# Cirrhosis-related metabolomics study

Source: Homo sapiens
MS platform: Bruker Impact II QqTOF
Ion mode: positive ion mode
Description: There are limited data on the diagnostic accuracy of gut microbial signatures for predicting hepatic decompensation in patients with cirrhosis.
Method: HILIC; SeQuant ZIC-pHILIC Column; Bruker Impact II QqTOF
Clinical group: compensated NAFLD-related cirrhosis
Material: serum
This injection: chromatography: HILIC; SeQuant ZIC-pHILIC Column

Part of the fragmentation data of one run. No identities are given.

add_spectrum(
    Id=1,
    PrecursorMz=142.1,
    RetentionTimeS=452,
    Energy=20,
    Mz=np.array([142.1]),
    RelativeIntensity=np.array([1.00])
)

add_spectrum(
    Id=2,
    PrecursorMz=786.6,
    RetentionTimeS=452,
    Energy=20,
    Mz=np.array([184.1, 185.1, 783.6, 784.6, 786.6]),
    RelativeIntensity=np.array([1.00, 0.09, 0.13, 0.65, 0.74])
)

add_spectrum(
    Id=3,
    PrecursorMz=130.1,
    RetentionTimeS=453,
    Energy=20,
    Mz=np.array([73.1, 84.0, 86.1, 86.1, 114.1, 130.1]),
    RelativeIntensity=np.array([0.05, 1.00, 0.13, 0.05, 0.04, 0.11])
)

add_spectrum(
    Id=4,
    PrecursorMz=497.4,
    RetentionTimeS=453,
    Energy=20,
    Mz=np.array([86.1, 104.1, 105.1, 184.1, 185.1, 478.3, 497.4]),
    RelativeIntensity=np.array([0.05, 0.89, 0.05, 1.00, 0.06, 0.08, 0.48])
)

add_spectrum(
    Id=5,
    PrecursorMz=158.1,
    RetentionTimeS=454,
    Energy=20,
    Mz=np.array([112.1, 158.1]),
    RelativeIntensity=np.array([0.08, 1.00])
)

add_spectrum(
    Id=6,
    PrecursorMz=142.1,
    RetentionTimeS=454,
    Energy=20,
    Mz=np.array([96.1, 142.1]),
    RelativeIntensity=np.array([0.45, 1.00])
)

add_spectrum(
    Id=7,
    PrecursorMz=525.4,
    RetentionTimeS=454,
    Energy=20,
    Mz=np.array([86.1, 104.1, 105.1, 184.1, 185.1, 506.4, 522.4, 523.4, 525.4]),
    RelativeIntensity=np.array([0.07, 0.85, 0.06, 1.00, 0.07, 0.10, 0.13, 0.32, 0.52])
)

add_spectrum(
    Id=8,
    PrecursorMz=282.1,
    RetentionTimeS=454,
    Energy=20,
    Mz=np.array([73.0, 282.1]),
    RelativeIntensity=np.array([0.96, 1.00])
)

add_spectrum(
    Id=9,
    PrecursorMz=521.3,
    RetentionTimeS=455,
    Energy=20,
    Mz=np.array([86.1, 104.1, 184.1, 502.3, 506.4, 521.4]),
    RelativeIntensity=np.array([0.05, 0.94, 1.00, 0.04, 0.05, 0.25])
)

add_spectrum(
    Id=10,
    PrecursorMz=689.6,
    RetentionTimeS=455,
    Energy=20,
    Mz=np.array([184.1, 689.6]),
    RelativeIntensity=np.array([1.00, 0.60])
)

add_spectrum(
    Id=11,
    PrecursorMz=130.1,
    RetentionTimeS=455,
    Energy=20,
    Mz=np.array([84.0, 85.1, 86.1, 130.1]),
    RelativeIntensity=np.array([1.00, 0.07, 0.05, 0.11])
)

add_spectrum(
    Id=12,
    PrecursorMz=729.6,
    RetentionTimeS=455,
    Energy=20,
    Mz=np.array([184.1, 729.6]),
    RelativeIntensity=np.array([1.00, 0.27])
)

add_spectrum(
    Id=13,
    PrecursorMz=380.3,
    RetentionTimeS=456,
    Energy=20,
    Mz=np.array([264.3, 265.3]),
    RelativeIntensity=np.array([1.00, 0.23])
)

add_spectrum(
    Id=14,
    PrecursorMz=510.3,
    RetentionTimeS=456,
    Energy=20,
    Mz=np.array([104.1, 184.1, 508.4, 510.4]),
    RelativeIntensity=np.array([0.84, 0.41, 0.31, 1.00])
)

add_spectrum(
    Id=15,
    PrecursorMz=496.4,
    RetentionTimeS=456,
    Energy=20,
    Mz=np.array([86.1, 104.1, 105.1, 184.1, 185.1, 478.3, 496.3]),
    RelativeIntensity=np.array([0.03, 0.59, 0.03, 0.70, 0.04, 0.05, 1.00])
)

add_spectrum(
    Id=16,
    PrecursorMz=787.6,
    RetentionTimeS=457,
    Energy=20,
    Mz=np.array([184.1, 185.1, 784.6, 785.6, 787.6]),
    RelativeIntensity=np.array([1.00, 0.07, 0.31, 0.31, 0.39])
)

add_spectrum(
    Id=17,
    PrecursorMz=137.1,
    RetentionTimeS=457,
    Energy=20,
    Mz=np.array([121.0, 137.1]),
    RelativeIntensity=np.array([0.34, 1.00])
)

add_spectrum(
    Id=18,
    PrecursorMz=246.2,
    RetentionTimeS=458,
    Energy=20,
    Mz=np.array([246.2]),
    RelativeIntensity=np.array([1.00])
)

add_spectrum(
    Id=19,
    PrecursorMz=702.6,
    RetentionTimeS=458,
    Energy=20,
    Mz=np.array([184.1, 185.1]),
    RelativeIntensity=np.array([1.00, 0.06])
)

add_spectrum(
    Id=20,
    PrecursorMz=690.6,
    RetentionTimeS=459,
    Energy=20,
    Mz=np.array([184.1, 690.6]),
    RelativeIntensity=np.array([1.00, 0.29])
)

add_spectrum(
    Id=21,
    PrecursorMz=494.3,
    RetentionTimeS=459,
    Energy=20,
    Mz=np.array([86.1, 104.1, 184.1, 185.1, 478.3, 494.3]),
    RelativeIntensity=np.array([0.05, 0.84, 1.00, 0.04, 0.07, 0.05])
)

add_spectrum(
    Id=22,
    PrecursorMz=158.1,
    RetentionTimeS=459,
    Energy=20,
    Mz=np.array([71.1, 98.1, 102.1, 112.1, 140.1, 158.1]),
    RelativeIntensity=np.array([0.02, 0.06, 0.02, 0.04, 0.03, 1.00])
)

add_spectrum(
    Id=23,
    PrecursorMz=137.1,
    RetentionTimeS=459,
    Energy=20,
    Mz=np.array([110.0, 121.0, 137.1]),
    RelativeIntensity=np.array([0.23, 0.24, 1.00])
)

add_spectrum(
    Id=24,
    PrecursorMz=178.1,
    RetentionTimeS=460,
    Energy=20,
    Mz=np.array([132.0, 178.1]),
    RelativeIntensity=np.array([0.13, 1.00])
)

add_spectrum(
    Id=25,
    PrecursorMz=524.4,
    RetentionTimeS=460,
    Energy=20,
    Mz=np.array([86.1, 104.1, 105.1, 184.1, 185.1, 506.4, 522.4, 524.4]),
    RelativeIntensity=np.array([0.03, 0.59, 0.04, 0.63, 0.05, 0.04, 0.45, 1.00])
)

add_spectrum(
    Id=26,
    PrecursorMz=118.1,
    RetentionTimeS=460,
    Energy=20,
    Mz=np.array([72.1, 118.1]),
    RelativeIntensity=np.array([0.39, 1.00])
)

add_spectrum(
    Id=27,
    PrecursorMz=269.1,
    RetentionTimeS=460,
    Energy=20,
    Mz=np.array([137.1, 138.1]),
    RelativeIntensity=np.array([1.00, 0.08])
)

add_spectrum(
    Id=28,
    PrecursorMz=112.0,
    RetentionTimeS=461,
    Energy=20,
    Mz=np.array([95.0, 112.0]),
    RelativeIntensity=np.array([1.00, 0.92])
)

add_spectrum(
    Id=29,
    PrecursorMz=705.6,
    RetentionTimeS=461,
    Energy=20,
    Mz=np.array([184.1, 185.1, 703.6, 705.6]),
    RelativeIntensity=np.array([1.00, 0.07, 0.47, 0.07])
)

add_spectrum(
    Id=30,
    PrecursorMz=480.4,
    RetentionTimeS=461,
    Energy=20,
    Mz=np.array([104.1, 184.1, 480.4]),
    RelativeIntensity=np.array([1.00, 0.40, 0.44])
)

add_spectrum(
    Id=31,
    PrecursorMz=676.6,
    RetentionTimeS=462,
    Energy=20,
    Mz=np.array([184.1, 185.1, 676.6]),
    RelativeIntensity=np.array([1.00, 0.09, 0.21])
)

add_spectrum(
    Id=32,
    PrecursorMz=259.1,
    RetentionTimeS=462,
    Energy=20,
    Mz=np.array([84.0, 130.1, 131.1]),
    RelativeIntensity=np.array([0.35, 1.00, 0.07])
)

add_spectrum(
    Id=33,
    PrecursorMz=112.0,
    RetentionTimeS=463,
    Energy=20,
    Mz=np.array([95.0, 112.0]),
    RelativeIntensity=np.array([1.00, 1.00])
)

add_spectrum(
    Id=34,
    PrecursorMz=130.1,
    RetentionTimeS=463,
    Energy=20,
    Mz=np.array([84.0, 85.1, 130.1]),
    RelativeIntensity=np.array([1.00, 0.06, 0.08])
)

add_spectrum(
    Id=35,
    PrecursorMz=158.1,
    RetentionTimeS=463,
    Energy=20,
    Mz=np.array([71.1, 72.0, 84.1, 95.1, 98.1, 102.1, 112.1, 158.1]),
    RelativeIntensity=np.array([0.03, 0.02, 0.03, 0.03, 0.06, 0.04, 0.03, 1.00])
)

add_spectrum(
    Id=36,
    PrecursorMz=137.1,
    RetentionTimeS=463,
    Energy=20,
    Mz=np.array([137.1]),
    RelativeIntensity=np.array([1.00])
)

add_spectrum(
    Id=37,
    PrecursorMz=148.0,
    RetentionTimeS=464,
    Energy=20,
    Mz=np.array([76.0, 84.0, 85.0, 87.0, 102.0, 105.0, 130.1, 131.0, 148.0]),
    RelativeIntensity=np.array([0.19, 0.99, 1.00, 0.62, 0.51, 0.31, 0.73, 0.40, 0.47])
)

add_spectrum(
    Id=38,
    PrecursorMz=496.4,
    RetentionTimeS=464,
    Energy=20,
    Mz=np.array([86.1, 104.1, 105.1, 184.1, 185.1, 478.3, 496.3]),
    RelativeIntensity=np.array([0.03, 0.56, 0.03, 0.65, 0.04, 0.05, 1.00])
)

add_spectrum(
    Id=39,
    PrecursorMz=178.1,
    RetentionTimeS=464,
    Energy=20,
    Mz=np.array([132.0, 178.1]),
    RelativeIntensity=np.array([0.13, 1.00])
)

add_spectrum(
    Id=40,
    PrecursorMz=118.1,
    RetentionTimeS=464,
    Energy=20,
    Mz=np.array([118.1]),
    RelativeIntensity=np.array([1.00])
)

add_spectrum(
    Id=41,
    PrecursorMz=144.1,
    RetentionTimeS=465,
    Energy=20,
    Mz=np.array([84.0, 84.1, 130.1, 142.1, 144.1]),
    RelativeIntensity=np.array([0.45, 0.20, 0.25, 0.11, 1.00])
)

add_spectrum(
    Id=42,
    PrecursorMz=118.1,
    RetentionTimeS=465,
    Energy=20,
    Mz=np.array([118.1]),
    RelativeIntensity=np.array([1.00])
)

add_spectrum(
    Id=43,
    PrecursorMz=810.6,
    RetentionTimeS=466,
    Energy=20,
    Mz=np.array([184.1, 807.6, 808.6, 810.6]),
    RelativeIntensity=np.array([1.00, 0.12, 0.45, 0.76])
)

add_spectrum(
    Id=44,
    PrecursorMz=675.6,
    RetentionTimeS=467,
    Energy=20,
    Mz=np.array([184.1, 675.6]),
    RelativeIntensity=np.array([1.00, 0.54])
)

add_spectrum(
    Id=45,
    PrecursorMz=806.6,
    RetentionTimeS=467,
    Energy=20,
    Mz=np.array([184.1, 806.6]),
    RelativeIntensity=np.array([1.00, 0.74])
)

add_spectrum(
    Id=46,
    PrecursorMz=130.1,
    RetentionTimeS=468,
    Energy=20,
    Mz=np.array([84.0, 130.1]),
    RelativeIntensity=np.array([1.00, 0.09])
)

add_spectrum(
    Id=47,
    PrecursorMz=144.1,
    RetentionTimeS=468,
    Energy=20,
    Mz=np.array([70.1, 72.1, 84.0, 84.1, 85.1, 98.1, 99.0, 102.1, 130.1, 144.1]),
    RelativeIntensity=np.array([0.01, 0.02, 0.02, 0.17, 0.01, 0.01, 0.01, 0.03, 0.01, 1.00])
)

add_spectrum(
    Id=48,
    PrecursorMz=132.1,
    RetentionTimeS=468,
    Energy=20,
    Mz=np.array([73.1, 84.0, 85.1, 86.1, 132.1]),
    RelativeIntensity=np.array([0.10, 1.00, 0.12, 0.06, 0.17])
)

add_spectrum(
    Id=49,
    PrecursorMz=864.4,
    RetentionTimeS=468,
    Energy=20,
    Mz=np.array([864.4]),
    RelativeIntensity=np.array([1.00])
)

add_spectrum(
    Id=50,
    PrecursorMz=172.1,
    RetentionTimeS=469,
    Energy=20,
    Mz=np.array([68.1, 114.1]),
    RelativeIntensity=np.array([0.86, 1.00])
)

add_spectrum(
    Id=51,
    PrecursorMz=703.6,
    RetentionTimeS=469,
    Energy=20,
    Mz=np.array([184.1, 185.1, 701.6, 703.6]),
    RelativeIntensity=np.array([1.00, 0.06, 0.07, 0.46])
)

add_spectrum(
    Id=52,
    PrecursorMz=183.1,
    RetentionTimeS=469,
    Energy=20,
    Mz=np.array([183.1]),
    RelativeIntensity=np.array([1.00])
)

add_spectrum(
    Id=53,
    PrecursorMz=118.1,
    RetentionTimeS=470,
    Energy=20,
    Mz=np.array([72.1, 118.1]),
    RelativeIntensity=np.array([0.11, 1.00])
)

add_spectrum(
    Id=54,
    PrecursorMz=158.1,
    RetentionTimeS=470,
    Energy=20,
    Mz=np.array([98.1, 158.1]),
    RelativeIntensity=np.array([0.07, 1.00])
)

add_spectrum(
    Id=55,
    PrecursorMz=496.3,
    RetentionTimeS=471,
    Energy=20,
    Mz=np.array([86.1, 104.1, 105.1, 184.1, 185.1, 478.3, 496.3]),
    RelativeIntensity=np.array([0.03, 0.55, 0.03, 0.60, 0.03, 0.05, 1.00])
)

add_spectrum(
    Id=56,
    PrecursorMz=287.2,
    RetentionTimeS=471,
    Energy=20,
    Mz=np.array([144.1, 145.1, 287.2]),
    RelativeIntensity=np.array([1.00, 0.07, 0.04])
)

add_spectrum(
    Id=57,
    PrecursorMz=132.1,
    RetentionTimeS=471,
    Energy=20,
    Mz=np.array([73.1, 84.0, 85.1, 132.1]),
    RelativeIntensity=np.array([0.18, 1.00, 0.13, 0.54])
)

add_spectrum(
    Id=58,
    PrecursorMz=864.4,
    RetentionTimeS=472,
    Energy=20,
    Mz=np.array([418.2, 864.4]),
    RelativeIntensity=np.array([0.14, 1.00])
)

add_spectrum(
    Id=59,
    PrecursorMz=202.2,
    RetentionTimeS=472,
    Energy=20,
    Mz=np.array([144.1, 145.1]),
    RelativeIntensity=np.array([1.00, 0.10])
)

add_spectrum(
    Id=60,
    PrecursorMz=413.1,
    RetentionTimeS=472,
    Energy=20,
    Mz=np.array([136.1, 281.1]),
    RelativeIntensity=np.array([0.66, 1.00])
)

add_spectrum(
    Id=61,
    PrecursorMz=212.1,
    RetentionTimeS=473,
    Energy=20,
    Mz=np.array([212.1]),
    RelativeIntensity=np.array([1.00])
)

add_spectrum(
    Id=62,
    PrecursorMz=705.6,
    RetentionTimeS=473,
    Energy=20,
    Mz=np.array([184.1, 185.1, 703.6, 705.6]),
    RelativeIntensity=np.array([1.00, 0.06, 0.47, 0.06])
)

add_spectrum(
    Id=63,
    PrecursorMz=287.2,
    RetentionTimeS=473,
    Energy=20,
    Mz=np.array([144.1, 145.1]),
    RelativeIntensity=np.array([1.00, 0.08])
)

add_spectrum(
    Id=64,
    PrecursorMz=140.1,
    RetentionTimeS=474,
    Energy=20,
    Mz=np.array([69.0, 84.1, 87.0, 102.1, 105.1]),
    RelativeIntensity=np.array([0.28, 1.00, 0.66, 0.16, 0.28])
)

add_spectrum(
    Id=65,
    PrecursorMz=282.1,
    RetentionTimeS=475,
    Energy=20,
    Mz=np.array([73.0, 144.1, 282.1]),
    RelativeIntensity=np.array([1.00, 0.42, 0.83])
)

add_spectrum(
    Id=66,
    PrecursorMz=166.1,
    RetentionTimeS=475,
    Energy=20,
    Mz=np.array([166.1]),
    RelativeIntensity=np.array([1.00])
)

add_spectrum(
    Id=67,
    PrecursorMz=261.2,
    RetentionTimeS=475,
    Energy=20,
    Mz=np.array([118.1, 130.1, 144.1]),
    RelativeIntensity=np.array([0.26, 0.39, 1.00])
)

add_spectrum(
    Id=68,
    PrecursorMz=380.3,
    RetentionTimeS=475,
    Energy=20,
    Mz=np.array([264.3]),
    RelativeIntensity=np.array([1.00])
)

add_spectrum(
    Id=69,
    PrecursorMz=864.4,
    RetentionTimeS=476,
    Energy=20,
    Mz=np.array([418.2, 489.2, 576.3, 602.3, 633.3, 690.3, 747.3, 846.4, 864.4]),
    RelativeIntensity=np.array([0.06, 0.04, 0.05, 0.03, 0.04, 0.04, 0.04, 0.03, 1.00])
)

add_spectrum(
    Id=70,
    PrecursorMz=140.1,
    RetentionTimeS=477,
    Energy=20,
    Mz=np.array([69.0, 84.1, 87.0, 102.1, 105.1]),
    RelativeIntensity=np.array([0.30, 1.00, 0.41, 0.13, 0.28])
)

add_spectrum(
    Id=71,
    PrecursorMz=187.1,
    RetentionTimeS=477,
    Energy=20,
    Mz=np.array([84.0, 130.1]),
    RelativeIntensity=np.array([1.00, 0.36])
)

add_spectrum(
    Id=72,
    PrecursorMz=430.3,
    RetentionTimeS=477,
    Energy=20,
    Mz=np.array([144.1, 155.0, 287.2, 288.2, 313.3, 393.2]),
    RelativeIntensity=np.array([1.00, 0.16, 0.79, 0.15, 0.21, 0.15])
)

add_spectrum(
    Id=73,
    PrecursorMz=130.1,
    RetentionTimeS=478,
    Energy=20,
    Mz=np.array([84.0, 84.1, 85.1, 130.1]),
    RelativeIntensity=np.array([0.11, 1.00, 0.07, 0.22])
)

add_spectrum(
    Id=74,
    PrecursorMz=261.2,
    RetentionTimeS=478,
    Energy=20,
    Mz=np.array([118.1, 130.1, 144.1]),
    RelativeIntensity=np.array([0.37, 0.19, 1.00])
)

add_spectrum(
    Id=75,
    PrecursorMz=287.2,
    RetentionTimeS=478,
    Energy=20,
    Mz=np.array([144.1, 145.1]),
    RelativeIntensity=np.array([1.00, 0.07])
)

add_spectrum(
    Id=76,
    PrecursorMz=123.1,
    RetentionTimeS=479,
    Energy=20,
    Mz=np.array([69.0]),
    RelativeIntensity=np.array([1.00])
)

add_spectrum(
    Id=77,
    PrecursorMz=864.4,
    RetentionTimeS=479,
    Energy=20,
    Mz=np.array([418.2, 489.2, 576.3, 577.3, 633.3, 690.3, 747.3, 846.4, 864.4]),
    RelativeIntensity=np.array([0.06, 0.06, 0.09, 0.03, 0.03, 0.05, 0.04, 0.03, 1.00])
)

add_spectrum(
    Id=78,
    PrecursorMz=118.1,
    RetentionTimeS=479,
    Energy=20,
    Mz=np.array([118.1]),
    RelativeIntensity=np.array([1.00])
)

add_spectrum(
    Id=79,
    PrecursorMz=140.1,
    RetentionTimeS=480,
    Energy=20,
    Mz=np.array([69.0, 72.1, 84.1, 87.0, 102.1, 105.1]),
    RelativeIntensity=np.array([0.26, 0.14, 1.00, 0.54, 0.20, 0.22])
)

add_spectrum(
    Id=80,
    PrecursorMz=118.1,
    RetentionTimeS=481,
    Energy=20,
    Mz=np.array([118.1]),
    RelativeIntensity=np.array([1.00])
)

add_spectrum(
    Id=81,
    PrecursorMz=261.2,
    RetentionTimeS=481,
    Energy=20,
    Mz=np.array([118.1, 130.1, 144.1, 145.1]),
    RelativeIntensity=np.array([0.33, 0.14, 1.00, 0.08])
)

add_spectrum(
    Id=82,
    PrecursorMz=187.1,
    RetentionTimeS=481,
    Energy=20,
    Mz=np.array([84.0, 130.1]),
    RelativeIntensity=np.array([1.00, 0.15])
)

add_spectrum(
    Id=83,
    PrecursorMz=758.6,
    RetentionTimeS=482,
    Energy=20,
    Mz=np.array([184.1, 185.1, 756.6, 758.6]),
    RelativeIntensity=np.array([0.81, 0.04, 0.05, 1.00])
)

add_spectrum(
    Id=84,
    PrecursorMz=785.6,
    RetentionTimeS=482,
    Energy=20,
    Mz=np.array([184.1, 185.1, 782.6, 783.6, 785.6]),
    RelativeIntensity=np.array([1.00, 0.09, 0.20, 0.29, 0.31])
)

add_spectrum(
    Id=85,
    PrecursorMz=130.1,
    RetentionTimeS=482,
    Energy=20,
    Mz=np.array([84.1, 85.1, 130.1]),
    RelativeIntensity=np.array([1.00, 0.06, 0.18])
)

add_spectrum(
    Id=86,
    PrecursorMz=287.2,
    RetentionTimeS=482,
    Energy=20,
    Mz=np.array([144.1, 145.1]),
    RelativeIntensity=np.array([1.00, 0.08])
)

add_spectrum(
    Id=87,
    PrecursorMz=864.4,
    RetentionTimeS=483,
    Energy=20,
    Mz=np.array([418.2, 447.2, 489.2, 576.3, 602.3, 633.3, 690.3, 747.3, 846.4, 864.4]),
    RelativeIntensity=np.array([0.07, 0.03, 0.05, 0.09, 0.03, 0.04, 0.03, 0.04, 0.03, 1.00])
)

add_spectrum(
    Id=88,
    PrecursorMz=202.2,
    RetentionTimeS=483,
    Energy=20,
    Mz=np.array([84.0, 144.1, 145.1, 187.1]),
    RelativeIntensity=np.array([0.09, 1.00, 0.07, 0.05])
)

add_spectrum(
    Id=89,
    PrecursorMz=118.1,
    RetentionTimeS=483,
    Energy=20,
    Mz=np.array([118.1]),
    RelativeIntensity=np.array([1.00])
)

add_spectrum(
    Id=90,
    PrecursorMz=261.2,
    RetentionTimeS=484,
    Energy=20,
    Mz=np.array([118.1, 144.1, 145.1]),
    RelativeIntensity=np.array([0.31, 1.00, 0.07])
)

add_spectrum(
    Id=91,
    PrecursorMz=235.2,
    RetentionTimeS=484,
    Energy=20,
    Mz=np.array([118.1, 119.1]),
    RelativeIntensity=np.array([1.00, 0.05])
)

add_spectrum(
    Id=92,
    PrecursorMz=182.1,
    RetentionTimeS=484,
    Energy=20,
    Mz=np.array([69.0]),
    RelativeIntensity=np.array([1.00])
)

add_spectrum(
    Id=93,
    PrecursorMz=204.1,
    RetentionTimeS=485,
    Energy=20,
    Mz=np.array([84.0, 144.1, 145.1, 187.1]),
    RelativeIntensity=np.array([0.14, 1.00, 0.08, 0.10])
)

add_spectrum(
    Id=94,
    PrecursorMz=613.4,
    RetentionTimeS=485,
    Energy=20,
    Mz=np.array([496.3, 613.4]),
    RelativeIntensity=np.array([1.00, 0.37])
)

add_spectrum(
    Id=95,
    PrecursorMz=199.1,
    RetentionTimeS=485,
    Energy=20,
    Mz=np.array([144.1]),
    RelativeIntensity=np.array([1.00])
)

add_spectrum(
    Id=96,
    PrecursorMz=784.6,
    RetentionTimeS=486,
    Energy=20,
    Mz=np.array([184.1, 782.6, 784.6]),
    RelativeIntensity=np.array([1.00, 0.52, 0.54])
)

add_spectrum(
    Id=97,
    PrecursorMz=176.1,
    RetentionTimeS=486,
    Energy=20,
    Mz=np.array([118.1, 119.1]),
    RelativeIntensity=np.array([1.00, 0.08])
)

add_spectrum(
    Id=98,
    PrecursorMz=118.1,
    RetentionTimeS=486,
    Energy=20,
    Mz=np.array([118.1]),
    RelativeIntensity=np.array([1.00])
)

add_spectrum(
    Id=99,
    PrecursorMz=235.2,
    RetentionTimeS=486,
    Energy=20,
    Mz=np.array([118.1, 119.1]),
    RelativeIntensity=np.array([1.00, 0.05])
)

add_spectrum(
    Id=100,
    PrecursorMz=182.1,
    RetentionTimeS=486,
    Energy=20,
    Mz=np.array([69.0]),
    RelativeIntensity=np.array([1.00])
)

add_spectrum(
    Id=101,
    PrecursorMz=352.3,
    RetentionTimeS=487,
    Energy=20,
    Mz=np.array([118.1, 119.1, 187.1, 235.2]),
    RelativeIntensity=np.array([1.00, 0.05, 0.05, 0.33])
)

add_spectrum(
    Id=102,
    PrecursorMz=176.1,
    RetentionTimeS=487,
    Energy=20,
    Mz=np.array([118.1, 119.1]),
    RelativeIntensity=np.array([1.00, 0.05])
)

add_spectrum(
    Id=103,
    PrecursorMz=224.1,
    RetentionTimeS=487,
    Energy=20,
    Mz=np.array([114.1, 126.1, 138.1, 144.1]),
    RelativeIntensity=np.array([0.57, 0.54, 1.00, 0.83])
)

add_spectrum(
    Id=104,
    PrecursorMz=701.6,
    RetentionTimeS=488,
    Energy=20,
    Mz=np.array([184.1, 185.1, 701.6]),
    RelativeIntensity=np.array([1.00, 0.07, 0.11])
)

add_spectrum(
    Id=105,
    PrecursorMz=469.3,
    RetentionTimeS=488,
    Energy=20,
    Mz=np.array([118.1, 184.1, 235.2, 236.2, 352.3]),
    RelativeIntensity=np.array([0.55, 0.17, 1.00, 0.12, 0.19])
)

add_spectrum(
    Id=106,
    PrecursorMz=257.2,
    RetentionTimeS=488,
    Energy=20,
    Mz=np.array([118.1, 140.1, 144.1]),
    RelativeIntensity=np.array([0.38, 0.36, 1.00])
)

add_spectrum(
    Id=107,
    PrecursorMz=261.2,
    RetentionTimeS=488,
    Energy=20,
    Mz=np.array([118.1, 144.1, 145.1]),
    RelativeIntensity=np.array([0.37, 1.00, 0.09])
)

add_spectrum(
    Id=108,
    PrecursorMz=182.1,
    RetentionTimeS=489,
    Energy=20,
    Mz=np.array([69.0, 129.1]),
    RelativeIntensity=np.array([1.00, 0.28])
)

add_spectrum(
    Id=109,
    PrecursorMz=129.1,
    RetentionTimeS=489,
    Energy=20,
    Mz=np.array([84.1, 85.1]),
    RelativeIntensity=np.array([1.00, 0.07])
)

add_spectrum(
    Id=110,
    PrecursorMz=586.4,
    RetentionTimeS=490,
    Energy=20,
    Mz=np.array([235.2, 352.3, 469.3]),
    RelativeIntensity=np.array([1.00, 0.48, 0.26])
)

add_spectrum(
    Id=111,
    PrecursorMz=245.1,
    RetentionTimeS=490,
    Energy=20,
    Mz=np.array([118.1, 125.0, 155.1, 191.1, 209.1]),
    RelativeIntensity=np.array([1.00, 0.57, 0.41, 0.36, 0.39])
)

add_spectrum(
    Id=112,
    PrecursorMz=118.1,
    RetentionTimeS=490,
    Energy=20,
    Mz=np.array([118.1]),
    RelativeIntensity=np.array([1.00])
)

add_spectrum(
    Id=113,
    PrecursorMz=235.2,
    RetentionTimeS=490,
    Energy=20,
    Mz=np.array([118.1, 119.1]),
    RelativeIntensity=np.array([1.00, 0.05])
)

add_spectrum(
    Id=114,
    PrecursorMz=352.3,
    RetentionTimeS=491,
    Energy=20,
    Mz=np.array([118.1, 119.1, 235.2]),
    RelativeIntensity=np.array([1.00, 0.05, 0.39])
)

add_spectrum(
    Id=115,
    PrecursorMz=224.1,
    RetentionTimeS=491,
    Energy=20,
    Mz=np.array([96.0, 98.1, 126.1, 138.1, 144.1]),
    RelativeIntensity=np.array([0.70, 0.59, 0.71, 1.00, 0.62])
)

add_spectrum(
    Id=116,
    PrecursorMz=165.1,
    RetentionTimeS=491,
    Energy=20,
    Mz=np.array([120.1]),
    RelativeIntensity=np.array([1.00])
)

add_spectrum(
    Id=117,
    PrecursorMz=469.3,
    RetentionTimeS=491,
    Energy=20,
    Mz=np.array([118.1, 184.1, 235.2, 352.2]),
    RelativeIntensity=np.array([0.41, 0.16, 1.00, 0.23])
)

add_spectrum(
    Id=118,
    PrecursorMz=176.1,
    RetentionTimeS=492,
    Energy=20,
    Mz=np.array([118.1, 119.1]),
    RelativeIntensity=np.array([1.00, 0.06])
)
